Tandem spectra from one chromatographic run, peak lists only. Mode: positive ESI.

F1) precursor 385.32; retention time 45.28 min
[123.1168, 34], [184.1697, 51], [193.1383, 75], [234.1777, 307], [284.1853, 44], [302.1959, 59], [314.7120, 95], [317.8812, 37], [334.7276, 1000], [335.2292, 461], [335.7303, 75], [353.2068, 159], [362.7704, 32], [367.0918, 87], [367.2200, 32], [368.0764, 406], [375.2938, 43], [375.7578, 34]

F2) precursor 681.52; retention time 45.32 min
[209.1653, 38], [226.1918, 20], [326.2807, 23], [327.2843, 22], [336.2287, 50], [337.2320, 48], [435.3338, 91], [436.3372, 168], [437.3208, 24], [452.3603, 26], [453.3642, 48], [454.3476, 28], [553.4525, 26], [563.4004, 40], [644.4952, 48], [662.5054, 737], [663.5090, 114], [681.5186, 1000]

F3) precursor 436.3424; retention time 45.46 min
[182.1539, 26], [209.1649, 232], [210.1489, 201], [210.1682, 82], [211.1522, 41], [226.1914, 505], [227.1948, 166], [228.1593, 44], [309.2538, 40], [326.2804, 38], [335.2443, 52], [336.2281, 1000], [337.2315, 574], [417.3224, 308], [418.3256, 294]

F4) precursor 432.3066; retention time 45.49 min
[120.0236, 64], [140.8856, 60], [208.9528, 100], [210.9505, 234], [220.1243, 59], [246.9845, 60], [318.9221, 86], [319.9242, 66], [320.9192, 1000], [321.9228, 108], [322.9158, 759], [335.0001, 79], [352.1877, 78], [369.1934, 63], [386.0864, 119], [387.0903, 972], [414.0800, 847], [414.1447, 85]

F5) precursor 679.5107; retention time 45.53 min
[209.1662, 19], [326.2821, 31], [336.2301, 47], [337.2143, 14], [435.3357, 110], [436.3196, 37], [452.3624, 70], [453.3454, 24], [453.3662, 15], [562.3991, 42], [563.4033, 11], [569.4781, 18], [643.4949, 40], [644.4987, 15], [661.5054, 335], [662.5088, 132], [663.5125, 19], [679.5147, 1000]

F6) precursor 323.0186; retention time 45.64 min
[251.0339, 174], [295.0237, 216], [304.0241, 872], [305.0275, 262], [323.0186, 1000]

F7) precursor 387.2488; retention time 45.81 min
[227.1755, 31], [228.1594, 24], [242.1751, 21], [337.2121, 345], [355.2228, 315], [369.2381, 1000]

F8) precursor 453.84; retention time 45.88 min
[209.1650, 120], [210.1490, 32], [226.1915, 52], [336.2283, 122], [417.3228, 32], [435.3332, 1000], [444.3383, 65], [444.8401, 26], [453.8451, 103]

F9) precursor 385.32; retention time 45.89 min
[175.0025, 33], [184.1691, 38], [193.1384, 91], [202.1073, 38], [234.1776, 302], [284.1848, 49], [302.1965, 72], [314.7117, 143], [315.2141, 60], [334.7275, 1000], [335.2290, 349], [335.7312, 57], [353.2076, 82], [357.0605, 41], [357.0872, 48], [367.0920, 124], [367.2222, 58], [368.0764, 558]

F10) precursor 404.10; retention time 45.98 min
[120.0237, 21], [209.1176, 21], [227.1753, 21], [228.1593, 23], [331.7461, 196], [337.2120, 57], [340.2598, 31], [340.7518, 76], [359.0595, 22], [371.2444, 48], [386.0844, 41], [395.2779, 1000]

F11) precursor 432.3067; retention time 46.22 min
[109.9693, 39], [137.0311, 39], [208.9529, 157], [210.9504, 208], [242.9184, 44], [251.1892, 39], [269.3024, 38], [311.7387, 44], [318.9217, 124], [319.9258, 70], [320.9193, 1000], [321.9230, 101], [322.9160, 650], [338.1029, 40], [386.0869, 126], [387.0905, 464], [414.0799, 859], [415.0825, 61]

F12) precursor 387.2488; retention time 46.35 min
[227.1755, 27], [337.2121, 292], [355.2228, 332], [369.2381, 1000]

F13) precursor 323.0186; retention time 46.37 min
[251.0339, 167], [295.0237, 225], [304.0241, 737], [305.0274, 200], [305.2224, 19], [323.0186, 1000]

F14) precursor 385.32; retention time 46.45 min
[175.0019, 29], [184.1698, 37], [193.1386, 86], [234.1776, 254], [284.1855, 68], [302.1956, 56], [314.7119, 128], [315.2133, 48], [318.2164, 31], [334.7275, 1000], [335.2293, 435], [335.7303, 112], [350.0668, 32], [353.2077, 46], [357.0610, 38], [362.7700, 32], [367.0922, 86], [368.0764, 481]

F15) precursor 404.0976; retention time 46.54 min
[107.9317, 50], [107.9979, 39], [118.0167, 38], [120.0235, 50], [121.8483, 43], [160.1237, 51], [188.1478, 43], [200.7645, 41], [314.1322, 46], [331.6817, 47], [331.7466, 177], [338.3742, 49], [359.0593, 104], [371.2439, 127], [372.2469, 47], [386.0661, 222], [386.2806, 120], [395.2778, 1000]

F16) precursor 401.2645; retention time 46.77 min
[227.1754, 40], [228.1594, 27], [242.1750, 31], [337.2121, 474], [355.2229, 320], [369.2383, 1000], [383.2158, 21], [383.2539, 904]

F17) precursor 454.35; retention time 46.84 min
[209.1654, 174], [210.1494, 84], [226.1919, 93], [228.1599, 20], [326.2810, 20], [336.2289, 173], [337.2131, 27], [340.2598, 28], [343.3075, 31], [389.8128, 78], [390.3146, 37], [417.3238, 39], [435.3341, 1000], [436.3375, 261], [444.3392, 30], [454.3473, 553]

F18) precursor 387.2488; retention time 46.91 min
[227.1754, 31], [228.1594, 22], [242.1750, 21], [337.2121, 327], [355.2228, 303], [369.2381, 1000]

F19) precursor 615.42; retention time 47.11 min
[210.1492, 44], [337.2127, 108], [338.2160, 153], [355.2236, 46], [356.2268, 61], [369.2390, 85], [370.2423, 134], [436.3372, 39], [454.3478, 77], [455.3310, 53], [469.3469, 46], [564.3846, 175], [578.4000, 58], [582.3954, 208], [583.3980, 59], [596.4103, 1000], [597.4131, 283], [615.4235, 689]

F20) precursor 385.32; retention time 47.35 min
[170.1539, 56], [171.1128, 42], [193.1384, 55], [198.1488, 454], [202.1073, 43], [234.1776, 253], [284.1857, 50], [298.1760, 1000], [302.1960, 64], [314.7118, 96], [315.2137, 43], [334.7276, 971], [335.2291, 323], [335.7305, 72], [353.2065, 31], [367.0926, 80], [367.2704, 181], [368.0764, 413]

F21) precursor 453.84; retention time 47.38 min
[209.1652, 124], [210.1492, 38], [226.1917, 63], [336.2285, 127], [389.8123, 23], [417.3232, 31], [435.3336, 1000], [444.3387, 53], [444.8402, 23], [453.8452, 75]

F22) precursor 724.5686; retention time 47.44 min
[313.0960, 27], [341.2425, 75], [356.8558, 27], [385.2707, 38], [394.1539, 26], [423.3232, 73], [450.1020, 26], [467.3474, 45], [505.1035, 171], [506.1068, 295], [523.1138, 389], [524.1168, 1000], [548.7855, 28], [593.7769, 27], [616.1720, 320], [617.1721, 45], [679.4091, 53], [706.2030, 68]

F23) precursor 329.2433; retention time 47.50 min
[114.0913, 164], [170.1540, 90], [198.1488, 1000], [224.1282, 57], [242.1387, 353], [311.2329, 128], [329.2434, 98]

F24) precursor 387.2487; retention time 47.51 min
[227.1754, 30], [228.1593, 22], [242.1750, 20], [337.2120, 315], [355.2228, 306], [369.2381, 1000]

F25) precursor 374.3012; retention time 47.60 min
[281.0921, 58], [294.8830, 24], [294.9838, 127], [338.2157, 181], [345.8708, 32], [347.0655, 94], [356.2262, 1000]

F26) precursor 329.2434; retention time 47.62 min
[114.0913, 140], [115.0947, 63], [170.1537, 33], [171.1575, 35], [198.1489, 700], [199.1522, 1000], [225.1316, 35], [242.1387, 195], [243.1421, 377], [312.2362, 186]

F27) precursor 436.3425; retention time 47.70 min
[182.1539, 22], [209.1649, 241], [210.1489, 237], [210.1682, 98], [211.1521, 65], [226.1914, 541], [227.1948, 219], [228.1594, 52], [229.1626, 21], [309.2536, 36], [310.2571, 20], [326.2805, 43], [335.2440, 50], [336.2281, 1000], [337.2315, 784], [417.3224, 299], [418.3256, 324], [436.3361, 92]

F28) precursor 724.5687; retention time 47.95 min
[192.1198, 40], [237.8207, 34], [262.3195, 48], [341.2410, 64], [368.0978, 40], [385.2718, 56], [396.6725, 35], [423.3227, 96], [505.1041, 163], [506.1071, 381], [523.1135, 422], [524.1171, 1000], [529.8176, 35], [576.5418, 40], [616.1737, 101], [679.4068, 55], [706.1998, 69], [710.1150, 47]

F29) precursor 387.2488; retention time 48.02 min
[227.1755, 26], [337.2121, 296], [355.2228, 312], [369.2381, 1000]

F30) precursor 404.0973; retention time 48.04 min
[159.9689, 64], [189.8815, 66], [302.3307, 71], [331.2547, 168], [331.7591, 79], [337.2119, 90], [340.2787, 94], [359.0594, 187], [365.6565, 71], [370.2469, 83], [371.2448, 438], [372.2467, 391], [386.0661, 244], [386.0850, 204], [394.7860, 1000], [395.2739, 292], [395.2910, 230], [395.7684, 233]

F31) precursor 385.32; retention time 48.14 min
[184.1696, 32], [193.1384, 81], [202.1077, 42], [234.1776, 307], [284.1853, 68], [302.1960, 68], [314.7117, 96], [315.2136, 37], [317.8792, 34], [334.7276, 1000], [335.2293, 372], [335.7305, 71], [353.2079, 30], [354.2428, 28], [356.7406, 45], [367.0922, 52], [368.0766, 328], [376.7752, 29]

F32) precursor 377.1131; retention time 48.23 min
[303.0396, 27], [321.0506, 123], [331.0712, 186], [349.0817, 1000], [377.1131, 439]

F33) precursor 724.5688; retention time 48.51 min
[336.2159, 38], [341.2444, 39], [385.2729, 65], [395.7111, 36], [423.3241, 113], [427.4751, 36], [467.3531, 72], [494.1334, 41], [505.1061, 111], [506.1092, 220], [508.4258, 37], [523.1160, 383], [524.1196, 1000], [604.7084, 37], [616.1738, 227], [679.4166, 81], [702.4114, 44], [710.0880, 37]

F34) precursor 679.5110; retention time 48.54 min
[209.1663, 35], [326.2824, 43], [336.2304, 72], [337.2144, 19], [435.3361, 207], [436.3202, 49], [452.3628, 84], [453.3463, 47], [552.4516, 19], [562.3997, 57], [569.4786, 32], [643.4954, 55], [661.5058, 842], [662.5091, 361], [663.5134, 29], [679.5154, 1000]

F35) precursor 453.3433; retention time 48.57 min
[209.1650, 245], [210.1490, 88], [210.1683, 25], [226.1914, 85], [326.2802, 23], [336.2283, 167], [337.2129, 27], [337.2314, 36], [355.2230, 25], [417.3227, 40], [435.3333, 1000], [436.3368, 431], [444.8396, 30], [453.3438, 51]

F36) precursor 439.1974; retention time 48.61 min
[202.0497, 53], [265.0614, 21], [279.9607, 21], [354.2385, 30], [377.1130, 203], [394.0792, 28], [394.1398, 1000], [395.0664, 29], [412.0934, 346], [422.1135, 335], [422.1707, 64]

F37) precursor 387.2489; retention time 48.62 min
[227.1754, 25], [337.2121, 286], [355.2228, 303], [369.0801, 20], [369.2381, 1000]

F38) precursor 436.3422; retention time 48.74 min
[182.1539, 27], [209.1649, 239], [210.1489, 192], [210.1682, 65], [211.1523, 37], [226.1914, 540], [227.1948, 157], [228.1594, 47], [309.2535, 33], [326.2802, 33], [335.2441, 53], [336.2281, 1000], [337.2315, 498], [417.3224, 290], [418.3256, 246], [436.3361, 102]

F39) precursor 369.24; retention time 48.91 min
[210.1489, 112], [227.1754, 41], [228.1594, 53], [242.1751, 66], [337.2120, 1000], [350.0659, 49], [351.0692, 160]

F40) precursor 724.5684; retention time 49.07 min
[239.7589, 49], [262.7055, 37], [309.2087, 36], [325.1554, 34], [393.1721, 35], [423.3228, 47], [497.9615, 35], [505.1051, 104], [506.1070, 293], [516.9651, 36], [523.1130, 367], [524.1165, 1000], [547.0179, 34], [616.1718, 201], [656.0320, 36], [679.4113, 58], [688.5199, 42], [704.0406, 36]

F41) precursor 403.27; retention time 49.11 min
[337.2120, 30], [338.2156, 44], [339.2182, 172], [369.2383, 73], [370.2419, 158], [371.2442, 1000], [385.2600, 51]

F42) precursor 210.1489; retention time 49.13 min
[100.0757, 76], [100.1120, 105], [110.0601, 23], [111.0440, 277], [112.0757, 83], [126.0914, 82], [128.0706, 584], [140.0706, 243], [142.0863, 23], [147.1168, 98], [149.1325, 33], [164.1434, 79], [166.1591, 53], [175.1118, 51], [182.1539, 928], [192.1383, 378], [193.1223, 32], [210.1488, 1000]

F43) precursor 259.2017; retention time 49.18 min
[100.1120, 160], [117.1386, 45], [209.1648, 1000], [210.1489, 144], [227.1754, 529], [242.1751, 44], [259.2017, 83]

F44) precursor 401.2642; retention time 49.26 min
[210.1503, 74], [227.1769, 40], [228.1608, 48], [242.1767, 87], [259.2033, 20], [337.2142, 452], [369.2405, 1000], [370.2439, 22], [383.2563, 60], [401.2670, 118]

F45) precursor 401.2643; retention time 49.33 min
[242.1752, 24], [243.1786, 27], [337.2122, 96], [338.2156, 234], [369.2385, 448], [370.2416, 1000], [383.2540, 22], [384.2575, 54]

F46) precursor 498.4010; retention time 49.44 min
[154.8512, 24], [176.8715, 27], [259.2580, 25], [284.6845, 31], [291.0847, 27], [291.1955, 28], [331.2944, 28], [361.2854, 28], [391.7436, 275], [405.0803, 68], [447.3181, 23], [452.3231, 26], [453.3435, 243], [472.3395, 28], [476.3550, 27], [480.1277, 1000], [481.1093, 42], [481.3383, 88]

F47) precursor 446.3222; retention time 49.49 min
[129.8900, 45], [145.1139, 42], [148.1247, 44], [247.9482, 41], [248.9231, 44], [255.1702, 77], [273.1787, 54], [273.2326, 45], [305.1865, 98], [314.3389, 43], [337.2038, 70], [371.6684, 48], [401.7695, 58], [429.0714, 283], [429.2215, 176], [429.2861, 1000], [430.0627, 56], [431.0865, 83]

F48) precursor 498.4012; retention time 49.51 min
[155.9402, 68], [216.1224, 155], [253.2063, 58], [280.0245, 62], [291.1942, 95], [328.2162, 61], [337.2120, 92], [371.2647, 61], [391.7432, 1000], [392.2448, 462], [392.7480, 89], [404.7486, 62], [432.7798, 79], [481.1280, 350], [481.3003, 191], [481.3383, 319], [481.7356, 68], [482.0598, 71]

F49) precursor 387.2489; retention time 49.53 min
[227.1754, 29], [337.2121, 295], [355.2228, 304], [369.0800, 20], [369.2381, 1000]

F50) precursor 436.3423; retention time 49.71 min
[182.1539, 26], [209.1649, 238], [210.1489, 205], [210.1680, 62], [211.1522, 47], [226.1914, 497], [227.1947, 149], [228.1594, 39], [309.2534, 28], [326.2805, 24], [335.2440, 52], [336.2281, 1000], [337.2315, 554], [417.3224, 330], [418.3257, 241], [436.3361, 78]

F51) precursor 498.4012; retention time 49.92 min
[153.8271, 64], [158.8034, 83], [167.9373, 61], [204.1324, 72], [211.2092, 65], [354.2362, 74], [369.3952, 72], [383.2536, 78], [391.7429, 694], [409.0249, 117], [416.4954, 64], [417.0211, 65], [439.1554, 62], [453.3433, 407], [480.1262, 1000], [481.2165, 70], [481.3385, 138], [488.8578, 74]

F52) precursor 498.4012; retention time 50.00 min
[216.1239, 195], [235.7848, 79], [255.1718, 76], [288.9970, 74], [291.1955, 74], [337.2136, 152], [391.7453, 1000], [392.2463, 402], [392.7474, 126], [395.0656, 76], [398.7263, 81], [398.8752, 81], [411.1678, 86], [454.3490, 76], [481.1307, 99], [481.3041, 168], [481.3415, 198], [481.7401, 113]

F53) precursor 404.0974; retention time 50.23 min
[120.0235, 51], [122.1514, 25], [126.1234, 25], [209.8139, 30], [237.1815, 29], [309.9931, 29], [312.7826, 27], [339.2175, 108], [340.2212, 117], [359.0594, 69], [369.2371, 44], [370.2414, 188], [371.2445, 708], [372.2468, 1000], [385.2569, 31], [386.0670, 60], [394.7870, 43], [395.2771, 102]

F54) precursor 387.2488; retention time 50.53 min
[227.1754, 28], [337.2121, 278], [355.2228, 299], [369.0799, 24], [369.2381, 1000]

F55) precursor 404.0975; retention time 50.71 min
[114.0865, 40], [120.0233, 69], [136.0056, 43], [160.8523, 37], [199.0344, 38], [309.7970, 39], [337.2124, 40], [339.2190, 129], [340.2205, 141], [359.0584, 101], [359.2065, 109], [369.2354, 38], [370.2422, 205], [371.2445, 874], [372.2469, 1000], [386.0815, 98], [394.7850, 47], [395.2774, 113]

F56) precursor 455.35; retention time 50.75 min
[209.1649, 245], [210.1488, 51], [210.1682, 247], [211.1522, 55], [211.1713, 25], [226.1913, 73], [227.1948, 72], [327.2803, 36], [336.2281, 64], [337.2316, 213], [338.2341, 71], [418.3257, 61], [419.3288, 34], [435.3328, 40], [436.3362, 1000], [437.3392, 707], [455.3492, 376]

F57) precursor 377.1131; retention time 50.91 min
[303.0398, 20], [321.0506, 113], [331.0712, 154], [349.0818, 1000], [377.1132, 331]

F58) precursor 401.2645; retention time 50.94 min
[210.1489, 56], [227.1754, 33], [228.1594, 40], [242.1751, 80], [337.2120, 422], [369.2381, 1000], [383.2538, 61], [401.2645, 114]

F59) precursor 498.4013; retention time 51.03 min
[133.1046, 65], [156.9104, 60], [189.2373, 65], [197.9374, 65], [202.9920, 64], [215.1292, 101], [216.1239, 182], [284.6851, 74], [362.8146, 60], [391.7449, 1000], [428.1534, 67], [435.2594, 309], [453.2712, 181], [453.3450, 416], [462.1417, 70], [480.1284, 529], [480.3544, 126], [481.3408, 231]

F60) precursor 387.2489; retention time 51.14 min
[227.1754, 31], [228.1594, 24], [337.2120, 340], [355.2228, 308], [369.2381, 1000]

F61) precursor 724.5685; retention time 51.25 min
[218.9360, 62], [230.9122, 52], [231.1614, 50], [231.2713, 61], [253.9082, 62], [269.9020, 48], [377.9572, 56], [384.1199, 59], [467.3485, 49], [506.1045, 219], [523.1141, 382], [524.1165, 1000], [570.4234, 59], [612.1415, 56], [616.1700, 244], [653.1513, 58], [679.4091, 124], [695.1162, 72]

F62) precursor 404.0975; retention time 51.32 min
[108.0344, 52], [155.9927, 51], [173.1674, 59], [274.1612, 54], [290.1443, 55], [331.8911, 51], [338.2148, 94], [339.2179, 128], [340.2209, 64], [359.0596, 117], [369.2375, 86], [370.2407, 213], [371.2441, 994], [372.2466, 1000], [386.0687, 94], [386.0795, 90], [387.1100, 108], [395.2790, 212]

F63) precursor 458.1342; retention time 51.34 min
[291.3176, 63], [309.7641, 62], [343.3097, 61], [350.0656, 387], [355.2214, 66], [378.0142, 58], [385.1060, 63], [413.0743, 79], [413.1339, 732], [422.3001, 152], [431.1001, 68], [439.3226, 214], [439.3471, 305], [439.7983, 78], [440.0084, 153], [440.1239, 1000], [440.3116, 805], [441.3174, 90]

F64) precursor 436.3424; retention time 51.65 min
[182.1540, 25], [209.1649, 237], [210.1489, 245], [210.1682, 79], [211.1523, 80], [226.1914, 527], [227.1949, 202], [228.1594, 41], [309.2537, 31], [325.2964, 21], [326.2803, 32], [335.2443, 54], [336.2281, 1000], [337.2316, 743], [417.3224, 303], [418.3257, 327], [436.3365, 100]

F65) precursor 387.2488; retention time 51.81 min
[227.1755, 25], [337.2122, 269], [355.2229, 289], [369.0801, 24], [369.2382, 1000]

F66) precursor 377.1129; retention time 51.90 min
[321.0506, 118], [331.0712, 167], [349.0817, 1000], [377.1131, 424]

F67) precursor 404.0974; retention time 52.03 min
[122.8775, 45], [145.8410, 43], [155.0695, 50], [187.0356, 52], [204.0176, 49], [273.7018, 46], [287.7075, 51], [338.1583, 54], [339.2190, 122], [340.2208, 157], [359.0586, 190], [370.2419, 174], [371.2446, 1000], [372.2469, 982], [376.9625, 46], [379.3660, 57], [386.0804, 67], [395.2778, 163]

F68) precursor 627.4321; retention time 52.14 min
[210.1505, 104], [259.2036, 91], [336.2310, 56], [337.2148, 304], [338.2183, 54], [368.2576, 52], [369.2413, 491], [370.2446, 108], [436.3203, 61], [467.3630, 146], [468.3461, 228], [469.3499, 64], [563.3851, 91], [595.4113, 635], [596.4146, 252], [609.4271, 187], [610.4302, 79], [627.4371, 1000]

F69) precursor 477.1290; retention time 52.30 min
[123.9180, 177], [131.0909, 197], [145.1059, 163], [151.9823, 184], [166.8709, 162], [230.8014, 192], [232.8839, 158], [239.9606, 171], [302.1062, 171], [326.3004, 151], [368.0764, 416], [384.0503, 1000], [440.2924, 171], [442.0730, 330], [449.1823, 158], [453.3304, 197], [459.0985, 508], [460.0851, 703]

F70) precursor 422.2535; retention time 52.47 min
[108.1466, 77], [109.9868, 68], [119.9722, 74], [128.0522, 69], [149.1914, 76], [161.0938, 77], [182.1666, 81], [182.8036, 76], [182.8466, 68], [187.0655, 76], [192.1531, 82], [213.2677, 76], [296.2385, 74], [323.2740, 85], [348.3167, 72], [377.0838, 100], [377.1135, 1000], [379.6682, 93]

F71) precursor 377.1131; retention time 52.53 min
[303.0392, 21], [321.0505, 106], [331.0712, 161], [349.0817, 1000], [377.1132, 348]

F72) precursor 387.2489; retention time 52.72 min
[227.1754, 25], [337.2121, 273], [355.2228, 300], [369.0800, 24], [369.2382, 1000]

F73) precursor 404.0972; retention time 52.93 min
[171.9135, 63], [286.8316, 64], [287.0420, 76], [331.7458, 84], [339.2175, 134], [340.2210, 112], [345.0490, 74], [359.0587, 207], [359.1612, 62], [365.4384, 65], [369.2370, 89], [370.0070, 63], [370.2409, 153], [371.2444, 1000], [372.2466, 862], [385.2606, 98], [386.0847, 138], [395.2777, 214]

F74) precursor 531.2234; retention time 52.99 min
[172.1336, 117], [180.9639, 56], [209.1177, 240], [212.1583, 65], [239.8644, 69], [281.6925, 57], [423.3959, 59], [425.1108, 79], [432.9834, 76], [439.0926, 772], [441.1075, 128], [472.2704, 87], [486.1662, 1000], [487.0938, 277], [506.9318, 62], [514.1394, 190], [522.8387, 59], [523.1148, 75]

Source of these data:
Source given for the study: environmental samples
Acquired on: LTQ Orbitrap Velos Pro
This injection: microcosm type: abiotic; treatment: DBNPA biocide; material: stream water; time: day 28; health: hydraulic fracturing unimpacted; setting: East Elk stream
Dataset: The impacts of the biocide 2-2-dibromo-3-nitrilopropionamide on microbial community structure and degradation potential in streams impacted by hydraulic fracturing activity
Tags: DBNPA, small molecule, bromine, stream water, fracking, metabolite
